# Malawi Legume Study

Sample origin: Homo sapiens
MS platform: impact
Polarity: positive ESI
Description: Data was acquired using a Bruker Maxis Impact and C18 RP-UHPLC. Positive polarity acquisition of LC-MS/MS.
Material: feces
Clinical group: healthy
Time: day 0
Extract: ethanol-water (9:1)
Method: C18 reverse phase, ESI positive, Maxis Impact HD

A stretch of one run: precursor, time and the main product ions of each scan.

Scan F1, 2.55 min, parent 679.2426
1) m/z 145.0437, i 22
2) m/z 243.1035, i 22
3) m/z 337.1036, i 509
4) m/z 338.1076, i 74
5) m/z 365.1375, i 999
6) m/z 366.1404, i 222
7) m/z 367.1345, i 55
8) m/z 387.4381, i 24
9) m/z 417.9419, i 22
10) m/z 604.0536, i 21

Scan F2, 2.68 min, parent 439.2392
1) m/z 119.0501, i 205
2) m/z 147.0438, i 999
3) m/z 148.0464, i 105
4) m/z 204.1020, i 447
5) m/z 206.1186, i 132
6) m/z 221.1301, i 114
7) m/z 275.1734, i 196
8) m/z 292.2004, i 705
9) m/z 293.2043, i 117
10) m/z 439.2428, i 406

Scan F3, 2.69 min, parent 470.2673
1) m/z 137.0597, i 148
2) m/z 145.0263, i 96
3) m/z 147.0435, i 417
4) m/z 177.0539, i 249
5) m/z 236.1306, i 131
6) m/z 294.2179, i 185
7) m/z 307.2076, i 150
8) m/z 324.2256, i 210
9) m/z 468.2483, i 225
10) m/z 470.2714, i 999

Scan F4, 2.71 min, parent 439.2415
1) m/z 147.0432, i 999
2) m/z 201.0562, i 178
3) m/z 204.1021, i 323
4) m/z 205.1039, i 127
5) m/z 275.1723, i 258
6) m/z 292.1999, i 916
7) m/z 293.2025, i 139
8) m/z 294.2155, i 115
9) m/z 323.0921, i 120
10) m/z 439.2393, i 563

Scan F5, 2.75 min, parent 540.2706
1) m/z 147.0427, i 399
2) m/z 148.0611, i 66
3) m/z 174.1134, i 153
4) m/z 204.1084, i 110
5) m/z 275.1726, i 166
6) m/z 337.1011, i 207
7) m/z 361.0158, i 61
8) m/z 394.2380, i 219
9) m/z 522.3138, i 61
10) m/z 540.2703, i 999

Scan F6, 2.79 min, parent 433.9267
1) m/z 86.0993, i 66
2) m/z 110.0724, i 71
3) m/z 119.0507, i 123
4) m/z 129.1351, i 78
5) m/z 147.0433, i 999
6) m/z 156.0754, i 75
7) m/z 204.1019, i 436
8) m/z 221.1298, i 102
9) m/z 274.1924, i 98
10) m/z 292.2019, i 409

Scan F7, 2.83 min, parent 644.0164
1) m/z 149.0584, i 166
2) m/z 246.9302, i 82
3) m/z 282.0841, i 75
4) m/z 300.0065, i 82
5) m/z 310.1880, i 68
6) m/z 462.2375, i 63
7) m/z 482.1720, i 72
8) m/z 597.1501, i 64
9) m/z 602.0297, i 145
10) m/z 644.0101, i 999

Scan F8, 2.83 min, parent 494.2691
1) m/z 128.1068, i 354
2) m/z 147.0432, i 999
3) m/z 149.0511, i 141
4) m/z 204.1008, i 376
5) m/z 205.1054, i 123
6) m/z 275.1799, i 208
7) m/z 276.1733, i 168
8) m/z 337.1020, i 232
9) m/z 348.2261, i 216
10) m/z 494.2719, i 783

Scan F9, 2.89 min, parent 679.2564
1) m/z 213.1306, i 25
2) m/z 337.1047, i 552
3) m/z 338.0735, i 40
4) m/z 338.1061, i 143
5) m/z 365.1358, i 999
6) m/z 366.1350, i 297
7) m/z 367.1447, i 60
8) m/z 513.1326, i 26
9) m/z 607.2936, i 30
10) m/z 668.2302, i 23

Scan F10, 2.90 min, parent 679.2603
1) m/z 229.1510, i 23
2) m/z 262.9472, i 24
3) m/z 337.1038, i 571
4) m/z 338.1062, i 95
5) m/z 364.1456, i 24
6) m/z 365.1350, i 999
7) m/z 366.1416, i 271
8) m/z 367.1379, i 35
9) m/z 520.1162, i 23
10) m/z 622.0605, i 34

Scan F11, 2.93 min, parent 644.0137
1) m/z 161.1390, i 375
2) m/z 195.2410, i 447
3) m/z 329.1035, i 395
4) m/z 332.1659, i 406
5) m/z 337.0998, i 395
6) m/z 371.0872, i 531
7) m/z 451.0395, i 333
8) m/z 455.9793, i 489
9) m/z 526.9099, i 333
10) m/z 640.9999, i 999

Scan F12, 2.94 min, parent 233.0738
1) m/z 99.9847, i 63
2) m/z 105.0337, i 129
3) m/z 127.1144, i 70
4) m/z 182.1145, i 63
5) m/z 185.0305, i 79
6) m/z 186.0840, i 59
7) m/z 208.9532, i 87
8) m/z 209.0658, i 135
9) m/z 215.0094, i 74
10) m/z 233.0776, i 999

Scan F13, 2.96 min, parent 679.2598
1) m/z 337.1039, i 535
2) m/z 338.1063, i 109
3) m/z 339.1081, i 23
4) m/z 365.0787, i 46
5) m/z 365.1353, i 999
6) m/z 366.1364, i 308
7) m/z 367.1382, i 29
8) m/z 512.1509, i 22
9) m/z 611.7769, i 23
10) m/z 622.0333, i 27

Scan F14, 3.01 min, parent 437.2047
1) m/z 124.0374, i 84
2) m/z 142.1228, i 69
3) m/z 193.0865, i 74
4) m/z 212.9115, i 79
5) m/z 269.1405, i 84
6) m/z 345.0587, i 91
7) m/z 377.1476, i 74
8) m/z 405.0051, i 104
9) m/z 417.0885, i 131
10) m/z 437.2094, i 999

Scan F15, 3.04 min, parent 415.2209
1) m/z 137.0592, i 129
2) m/z 150.0628, i 135
3) m/z 195.0147, i 241
4) m/z 197.0110, i 214
5) m/z 202.9574, i 122
6) m/z 215.0219, i 122
7) m/z 220.1362, i 171
8) m/z 237.1539, i 139
9) m/z 341.1932, i 115
10) m/z 415.2270, i 999

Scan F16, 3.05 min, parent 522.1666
1) m/z 117.0323, i 105
2) m/z 145.0308, i 369
3) m/z 149.0616, i 88
4) m/z 177.0543, i 999
5) m/z 178.0554, i 165
6) m/z 248.1414, i 79
7) m/z 265.1542, i 173
8) m/z 328.0905, i 90
9) m/z 345.1239, i 92
10) m/z 522.1647, i 112

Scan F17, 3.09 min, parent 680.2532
1) m/z 204.0976, i 31
2) m/z 331.9532, i 35
3) m/z 337.1036, i 801
4) m/z 338.1073, i 162
5) m/z 339.1067, i 29
6) m/z 365.1359, i 999
7) m/z 366.1446, i 259
8) m/z 367.1446, i 60
9) m/z 499.9953, i 29
10) m/z 610.2920, i 30

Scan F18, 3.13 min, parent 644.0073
1) m/z 177.0491, i 83
2) m/z 371.2249, i 83
3) m/z 429.1857, i 115
4) m/z 438.9971, i 88
5) m/z 467.5592, i 118
6) m/z 517.9996, i 94
7) m/z 597.9933, i 86
8) m/z 641.0117, i 153
9) m/z 641.0670, i 102
10) m/z 644.0096, i 999

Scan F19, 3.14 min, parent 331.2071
1) m/z 105.0335, i 58
2) m/z 148.9062, i 13
3) m/z 149.0172, i 13
4) m/z 149.0595, i 999
5) m/z 150.0589, i 56
6) m/z 268.1625, i 13
7) m/z 306.9945, i 12
8) m/z 315.1240, i 19
9) m/z 329.1929, i 67
10) m/z 331.2082, i 549

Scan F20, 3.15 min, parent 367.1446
1) m/z 136.0584, i 33
2) m/z 172.8999, i 29
3) m/z 203.0005, i 30
4) m/z 282.1697, i 30
5) m/z 295.0844, i 30
6) m/z 327.0802, i 31
7) m/z 337.2077, i 31
8) m/z 347.1581, i 30
9) m/z 365.1362, i 999
10) m/z 367.1448, i 186

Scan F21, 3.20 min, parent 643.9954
1) m/z 147.0415, i 355
2) m/z 149.0579, i 932
3) m/z 189.0084, i 366
4) m/z 292.0610, i 355
5) m/z 334.1073, i 877
6) m/z 482.2453, i 355
7) m/z 602.0194, i 610
8) m/z 603.0447, i 444
9) m/z 609.3210, i 377
10) m/z 641.0145, i 999

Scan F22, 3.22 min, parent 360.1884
1) m/z 86.0845, i 63
2) m/z 105.0337, i 178
3) m/z 149.0378, i 68
4) m/z 163.0378, i 71
5) m/z 163.0735, i 999
6) m/z 164.0795, i 168
7) m/z 187.1016, i 68
8) m/z 251.1844, i 73
9) m/z 264.0972, i 79
10) m/z 267.0442, i 89

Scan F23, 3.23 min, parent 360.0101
1) m/z 137.0572, i 104
2) m/z 149.0593, i 65
3) m/z 162.8342, i 61
4) m/z 163.0759, i 999
5) m/z 164.0756, i 169
6) m/z 181.0050, i 77
7) m/z 265.0649, i 72
8) m/z 271.0817, i 65
9) m/z 299.8556, i 65
10) m/z 313.9371, i 65

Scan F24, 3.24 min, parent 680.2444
1) m/z 243.0987, i 23
2) m/z 337.0625, i 49
3) m/z 337.1052, i 561
4) m/z 337.2755, i 20
5) m/z 338.1055, i 72
6) m/z 339.1043, i 39
7) m/z 365.1365, i 999
8) m/z 366.1033, i 28
9) m/z 366.1387, i 218
10) m/z 511.1731, i 20

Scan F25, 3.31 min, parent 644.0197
1) m/z 149.0565, i 156
2) m/z 391.0868, i 104
3) m/z 471.3607, i 120
4) m/z 544.0044, i 96
5) m/z 570.6016, i 101
6) m/z 602.0269, i 238
7) m/z 641.0129, i 110
8) m/z 641.3258, i 142
9) m/z 641.5098, i 159
10) m/z 644.0101, i 999

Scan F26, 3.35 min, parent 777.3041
1) m/z 269.0851, i 83
2) m/z 316.9486, i 85
3) m/z 426.5116, i 74
4) m/z 427.1162, i 74
5) m/z 463.1306, i 83
6) m/z 463.1817, i 999
7) m/z 464.1938, i 376
8) m/z 465.1948, i 140
9) m/z 518.0157, i 81
10) m/z 774.4333, i 77

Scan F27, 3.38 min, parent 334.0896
1) m/z 105.0351, i 123
2) m/z 149.0591, i 999
3) m/z 150.0599, i 136
4) m/z 151.0667, i 20
5) m/z 151.0828, i 22
6) m/z 215.0211, i 21
7) m/z 234.1562, i 20
8) m/z 243.0437, i 22
9) m/z 272.9392, i 20
10) m/z 334.0936, i 21

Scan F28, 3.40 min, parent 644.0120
1) m/z 145.0239, i 103
2) m/z 149.0572, i 148
3) m/z 207.9773, i 93
4) m/z 275.0224, i 116
5) m/z 321.8924, i 112
6) m/z 337.1041, i 206
7) m/z 425.9790, i 93
8) m/z 602.0156, i 164
9) m/z 640.9986, i 209
10) m/z 644.0122, i 999

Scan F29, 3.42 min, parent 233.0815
1) m/z 76.9661, i 78
2) m/z 102.0872, i 93
3) m/z 108.0474, i 119
4) m/z 156.0755, i 157
5) m/z 159.0996, i 81
6) m/z 174.0715, i 93
7) m/z 189.0417, i 81
8) m/z 215.0226, i 96
9) m/z 216.9469, i 125
10) m/z 233.0778, i 999

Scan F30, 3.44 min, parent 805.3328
1) m/z 267.1661, i 50
2) m/z 327.9914, i 50
3) m/z 337.0198, i 50
4) m/z 409.9758, i 69
5) m/z 442.4706, i 53
6) m/z 463.1855, i 999
7) m/z 464.1889, i 424
8) m/z 465.1686, i 52
9) m/z 465.1967, i 124
10) m/z 644.0496, i 60
